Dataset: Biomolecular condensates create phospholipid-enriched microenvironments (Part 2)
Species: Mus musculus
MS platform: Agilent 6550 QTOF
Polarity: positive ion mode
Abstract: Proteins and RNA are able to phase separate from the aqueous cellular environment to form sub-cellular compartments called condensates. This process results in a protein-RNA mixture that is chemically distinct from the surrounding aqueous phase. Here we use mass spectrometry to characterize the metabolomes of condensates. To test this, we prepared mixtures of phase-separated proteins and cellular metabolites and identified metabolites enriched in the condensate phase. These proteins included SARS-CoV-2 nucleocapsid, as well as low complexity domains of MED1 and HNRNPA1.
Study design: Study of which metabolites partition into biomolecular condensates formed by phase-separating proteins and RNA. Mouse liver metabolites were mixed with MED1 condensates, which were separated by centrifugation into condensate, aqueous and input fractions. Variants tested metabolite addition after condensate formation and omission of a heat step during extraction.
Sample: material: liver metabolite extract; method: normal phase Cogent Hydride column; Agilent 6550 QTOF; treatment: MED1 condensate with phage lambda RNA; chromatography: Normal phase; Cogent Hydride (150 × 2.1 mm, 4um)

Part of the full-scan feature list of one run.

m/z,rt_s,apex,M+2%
167.1,37,1.2e4,-
570.1,37,1.2e4,-
441.4,37,1.1e4,-
127.1,37,1.1e4,-
155.1,37,1.1e4,-
393.2,37,1.0e4,-
217.1,37,1.0e4,-
187.1,37,9.9e3,-
470.4,37,7.5e3,-
365.3,37,7.1e3,-
330.3,38,3.1e4,-
328.3,38,2.6e4,-
316.2,38,2.3e4,-
325.2,38,1.6e4,-
153.1,38,1.4e4,-
304.2,38,1.3e4,-
413.3,38,1.2e4,-
269.2,38,1.2e4,-
564.9,38,1.1e4,-
102.1,38,1.0e4,-
114.1,38,8.8e3,-
186.1,38,8.3e3,-
235.2,38,7.6e3,-
300.2,39,2.7e4,-
562.9,39,2.2e4,-
272.2,39,2.2e4,-
388.3,39,2.1e4,-
156.1,39,1.9e4,-
230.2,39,1.7e4,-
295.2,39,1.5e4,-
265.2,39,1.4e4,-
90.1,39,1.2e4,-
385.1,39,1.1e4,-
427.4,39,1.1e4,-
89.0,39,1.0e4,-
349.0,39,9.8e3,-
230.1,39,8.6e3,-
387.3,39,7.3e3,-
379.3,39,6.9e3,-
360.3,40,2.8e4,-
353.3,40,2.7e4,-
339.2,40,1.9e4,-
384.0,40,1.7e4,-
297.2,40,1.1e4,-
414.3,40,7.1e3,-
159.1,40,6.8e3,-
273.2,41,2.0e4,-
399.3,41,1.6e4,-
270.2,41,1.2e4,-
426.4,41,1.2e4,-
251.2,41,9.0e3,-
181.1,42,2.7e4,-
316.2,42,2.6e4,-
199.1,42,1.7e4,-
173.1,42,1.5e4,-
697.3,42,1.3e4,-
114.1,42,1.1e4,-
440.4,42,9.9e3,-
332.2,43,2.6e4,-
418.1,43,2.5e4,-
202.1,43,2.0e4,-
256.2,43,1.8e4,-
567.0,43,1.8e4,-
265.2,43,1.7e4,-
580.1,43,1.4e4,-
295.2,43,1.0e4,-
187.1,43,9.9e3,-
242.1,43,9.1e3,-
583.2,43,8.9e3,-
288.3,43,7.2e3,-
216.2,44,2.1e4,-
279.2,44,1.5e4,-
284.3,44,1.5e4,-
427.4,44,1.4e4,-
256.2,44,1.2e4,-
244.1,44,1.1e4,-
373.3,44,8.2e3,-
393.2,44,8.0e3,-
186.1,45,3.2e4,-
199.1,45,2.9e4,-
386.3,45,2.4e4,-
385.3,45,2.2e4,-
399.3,45,1.8e4,-
243.1,45,1.7e4,-
245.2,45,1.3e4,-
400.1,45,1.1e4,-
231.2,45,1.0e4,-
186.1,45,9.9e3,-
109.1,45,9.7e3,-
386.3,45,9.6e3,-
369.3,46,3.2e4,-
286.2,46,3.1e4,-
86.1,46,2.5e4,-
414.4,46,2.0e4,-
296.1,46,1.7e4,-
207.1,46,1.2e4,-
235.2,46,8.8e3,-
331.1,46,8.7e3,-
177.1,46,8.5e3,-
284.3,46,8.3e3,-
254.2,46,7.5e3,-
300.3,47,3.1e4,-
145.1,47,2.9e4,-
244.2,47,2.2e4,-
371.1,47,2.2e4,-
200.1,47,1.8e4,-
279.2,47,1.7e4,-
286.2,47,1.3e4,-
312.3,47,1.2e4,-
481.5,47,9.4e3,-
212.1,47,7.2e3,-
321.3,47,7.1e3,-
310.1,47,6.9e3,-
901.2,48,2.9e4,-
360.3,48,2.8e4,-
132.1,48,2.6e4,-
125.1,48,2.4e4,-
185.2,48,1.5e4,-
174.1,48,1.5e4,-
930.2,48,1.2e4,-
151.1,48,1.1e4,-
495.5,48,8.7e3,-
316.1,48,8.4e3,-
388.3,49,2.6e4,-
156.1,49,2.0e4,-
153.1,49,7.5e3,-
302.3,49,7.1e3,-
358.3,50,3.0e4,-
369.3,50,2.9e4,-
416.3,50,1.9e4,-
137.1,50,1.7e4,-
155.1,50,1.6e4,-
255.1,50,1.6e4,-
279.2,50,1.4e4,-
444.4,50,1.2e4,-
323.2,50,1.2e4,-
168.1,50,1.1e4,-
247.2,50,7.4e3,-
430.3,51,1.7e4,-
343.2,51,1.6e4,-
442.4,51,1.2e4,-
348.2,51,1.1e4,-
600.3,51,9.9e3,-
454.4,51,9.7e3,-
661.3,52,2.8e4,-
335.0,52,2.6e4,-
383.3,52,2.4e4,-
428.4,52,1.5e4,-
323.2,52,1.3e4,-
423.3,52,1.1e4,-
756.3,52,1.1e4,-
481.4,52,9.3e3,-
295.2,53,2.0e4,-
234.1,53,1.5e4,-
334.1,53,1.4e4,-
427.4,53,1.3e4,-
689.2,54,2.9e4,-
703.2,54,1.8e4,-
179.1,54,8.8e3,-
675.2,55,2.8e4,-
364.3,55,2.1e4,-
409.4,55,1.9e4,-
378.4,55,1.9e4,-
336.3,55,1.5e4,-
418.1,55,9.8e3,-
379.3,55,9.6e3,-
422.4,56,2.4e4,-
695.4,56,1.6e4,-
423.4,56,1.4e4,-
216.1,56,1.4e4,-
444.3,56,1.3e4,-
365.3,56,1.2e4,-
226.2,56,7.4e3,-
424.4,57,3.3e4,-
466.4,57,3.2e4,-
502.3,57,2.9e4,-
316.2,57,2.9e4,-
408.4,57,2.8e4,-
344.2,57,2.7e4,-
546.4,57,2.7e4,-
394.4,57,2.6e4,-
381.3,57,2.4e4,-
358.2,57,2.2e4,-
380.3,57,2.2e4,-
460.3,57,1.9e4,-
350.3,57,1.8e4,-
458.4,57,1.5e4,-
265.2,57,1.4e4,-
345.2,57,1.1e4,-
319.3,57,9.9e3,-
249.2,57,9.1e3,-
367.3,58,2.2e4,-
395.3,58,1.9e4,-
467.4,58,1.5e4,-
362.3,58,1.2e4,-
351.3,58,1.1e4,-
441.4,58,1.1e4,-
425.4,59,2.0e4,-
413.4,59,1.8e4,-
427.4,59,1.6e4,-
469.4,59,1.3e4,-
331.2,59,1.0e4,-
373.3,59,9.6e3,-
352.2,59,8.6e3,-
554.5,60,3.3e4,-
386.3,60,2.7e4,-
399.3,60,2.1e4,-
256.2,60,1.6e4,-
474.0,60,1.3e4,-
277.2,60,1.2e4,-
268.1,60,1.1e4,-
481.5,60,1.1e4,-
429.2,60,1.1e4,-
349.2,60,9.8e3,-
221.1,60,9.6e3,-
355.9,60,9.0e3,-
479.5,60,8.5e3,-
512.4,61,3.3e4,-
235.1,61,3.1e4,-
167.1,61,2.4e4,-
385.3,61,2.4e4,-
251.2,61,2.2e4,-
281.2,61,2.0e4,-
411.3,61,1.8e4,-
265.0,61,1.7e4,-
115.1,61,1.1e4,-
451.4,61,9.0e3,-
217.1,61,7.6e3,-
296.3,61,7.3e3,-
903.4,62,3.3e4,-
570.5,62,3.2e4,-
584.5,62,3.1e4,-
377.2,62,2.6e4,-
556.4,62,2.5e4,-
628.5,62,2.4e4,-
137.1,62,1.9e4,-
614.5,62,1.8e4,-
361.2,62,1.8e4,-
600.5,62,1.7e4,-
155.1,62,1.6e4,-
518.3,62,1.6e4,-
426.4,62,1.5e4,-
312.3,62,1.4e4,-
379.3,62,1.3e4,-
375.3,62,1.2e4,-
323.1,62,1.2e4,-
365.3,62,1.0e4,-
418.3,62,1.0e4,-
203.1,62,9.1e3,-
382.3,62,8.4e3,-
181.1,63,3.3e4,-
95.1,63,2.7e4,-
469.1,63,2.7e4,-
298.3,63,2.0e4,-
412.4,63,1.6e4,-
119.1,63,1.4e4,-
331.3,63,1.2e4,-
151.1,63,1.1e4,-
367.3,64,2.3e4,-
397.3,64,2.2e4,-
290.2,64,1.5e4,-
334.2,64,1.4e4,-
245.2,64,1.3e4,-
244.2,64,1.3e4,-
228.2,64,1.3e4,-
135.1,64,9.8e3,-
224.1,64,9.4e3,-
277.2,64,8.9e3,-
107.1,64,8.8e3,-
387.3,64,8.5e3,-
638.1,65,3.1e4,-
270.2,65,2.2e4,-
430.4,65,2.0e4,-
256.2,65,1.8e4,-
433.2,65,1.7e4,-
312.3,65,1.6e4,-
311.2,65,1.4e4,-
253.1,65,1.3e4,-
302.2,65,1.3e4,-
348.2,65,1.2e4,-
376.3,65,1.1e4,-
186.1,65,9.5e3,-
163.1,65,8.5e3,-
254.2,65,8.0e3,-
310.2,65,7.8e3,-
515.3,66,1.9e4,-
284.3,66,1.7e4,-
274.2,66,1.4e4,-
260.2,66,1.3e4,-
496.4,66,1.3e4,-
141.1,66,1.3e4,-
110.1,66,1.1e4,-
401.3,66,8.5e3,-
261.2,66,7.9e3,-
315.2,67,2.3e4,-
901.2,67,1.9e4,-
428.4,67,1.6e4,-
345.3,67,9.6e3,-
925.2,67,8.7e3,-
149.1,67,7.2e3,-
531.3,68,2.8e4,-
167.1,68,2.6e4,-
216.2,68,2.6e4,-
304.2,68,2.0e4,-
314.2,68,1.6e4,-
357.3,68,1.6e4,-
326.3,68,1.4e4,-
151.1,68,1.3e4,-
812.3,68,1.3e4,-
166.1,68,1.2e4,-
100.1,68,1.2e4,-
662.1,68,1.1e4,-
482.5,68,1.1e4,-
404.3,68,1.0e4,-
389.3,68,9.4e3,-
455.4,68,9.4e3,-
954.1,68,9.3e3,-
496.5,68,8.4e3,-
402.3,69,2.9e4,-
301.2,69,2.8e4,-
400.3,69,2.7e4,-
253.2,69,2.7e4,-
111.0,69,2.3e4,-
414.4,69,2.2e4,-
281.2,69,2.2e4,-
155.1,69,1.6e4,-
165.1,69,1.5e4,-
370.3,69,1.4e4,-
245.2,69,1.3e4,-
326.3,69,1.3e4,-
272.3,69,1.2e4,-
390.3,69,1.1e4,-
372.3,69,1.1e4,-
368.3,69,9.5e3,-
387.3,69,9.3e3,-
187.1,69,8.4e3,-
930.2,69,8.0e3,-
303.2,69,7.5e3,-
244.2,70,2.9e4,-
288.2,70,2.8e4,-
237.2,70,2.4e4,-
384.3,70,2.3e4,-
137.1,70,2.1e4,-
153.1,70,1.8e4,-
354.2,70,1.8e4,-
193.1,70,1.5e4,-
309.3,70,1.5e4,-
239.1,70,1.5e4,-
267.2,70,1.4e4,-
342.3,70,1.4e4,-
209.1,70,1.2e4,-
123.1,70,1.2e4,-
318.2,70,1.2e4,-
468.4,70,1.1e4,-
309.2,70,9.2e3,-
147.1,70,7.8e3,-
113.1,70,7.6e3,-
273.2,71,3.1e4,-
416.2,71,2.9e4,-
167.1,71,2.8e4,-
251.2,71,2.3e4,-
411.4,71,2.3e4,-
169.1,71,2.2e4,-
325.2,71,2.1e4,-
413.4,71,1.8e4,-
428.4,71,1.7e4,-
279.2,71,1.7e4,-
481.5,71,1.2e4,-
275.2,71,1.2e4,-
133.1,71,1.1e4,-
165.1,71,1.1e4,-
125.1,71,1.1e4,-
354.3,71,1.1e4,-
292.2,71,1.0e4,-
169.1,71,1.0e4,-
235.2,71,9.8e3,-
177.1,71,9.4e3,-
168.1,71,9.0e3,-
321.3,71,8.0e3,-
225.1,72,3.3e4,-
253.2,72,3.1e4,-
385.3,72,2.6e4,-
232.2,72,2.5e4,-
197.1,72,2.5e4,-
267.2,72,2.3e4,-
185.1,72,2.0e4,-
426.4,72,1.6e4,-
284.2,72,1.6e4,-
395.4,72,1.6e4,-
356.3,72,1.5e4,-
300.3,72,1.5e4,-
218.1,72,1.4e4,-
207.1,72,1.2e4,-
283.2,72,1.1e4,-
510.5,72,9.3e3,-
484.4,72,7.7e3,-
161.1,72,7.4e3,-
537.5,72,7.2e3,-
302.2,73,3.0e4,-
267.2,73,2.7e4,-
